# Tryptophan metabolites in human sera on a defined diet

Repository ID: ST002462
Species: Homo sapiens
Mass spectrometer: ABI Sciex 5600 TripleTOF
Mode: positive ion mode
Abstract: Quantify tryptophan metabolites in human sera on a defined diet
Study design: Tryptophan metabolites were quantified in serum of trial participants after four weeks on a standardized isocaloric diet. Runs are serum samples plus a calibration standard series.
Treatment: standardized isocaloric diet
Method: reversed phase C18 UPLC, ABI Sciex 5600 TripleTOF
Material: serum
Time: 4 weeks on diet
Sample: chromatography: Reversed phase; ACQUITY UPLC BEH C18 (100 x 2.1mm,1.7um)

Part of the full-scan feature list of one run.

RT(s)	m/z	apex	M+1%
1097	381.297	2.5e2	-
1097	352.835	1.8e2	-
1097	338.381	1.8e2	-
1097	363.322	1.6e2	-
1097	430.363	1.5e2	-
1097	283.211	1.1e2	-
1097	383.837	1.1e2	-
1097	379.300	9.7e1	-
1097	378.796	8.8e1	-
1097	299.293	7.8e1	-
1097	169.103	5.7e1	-
1097	365.346	5.1e1	-
1097	321.277	4.8e1	-
1099	381.419	1.2e2	-
1099	67.045	5.9e1	-
1099	326.419	5.1e1	-
1102	465.398	1.7e2	-
1102	319.299	1.3e2	-
1102	350.297	8.1e1	-
1102	461.387	8.0e1	-
1104	261.178	2.6e2	-
1104	315.292	1.9e2	-
1104	345.331	1.1e2	-
1104	301.177	6.4e1	-
1104	397.384	5.3e1	-
1106	337.207	8.0e2	23
1106	211.191	6.5e2	-
1106	225.209	6.2e2	-
1106	385.392	6.1e2	31
1106	325.249	5.6e2	-
1106	193.179	5.4e2	19
1106	185.172	5.1e2	-
1106	197.174	4.9e2	-
1106	111.126	4.9e2	-
1106	125.144	4.4e2	-
1106	207.196	4.2e2	-
1106	183.157	4.1e2	-
1106	139.161	4.1e2	-
1106	199.190	3.6e2	-
1106	171.155	3.5e2	-
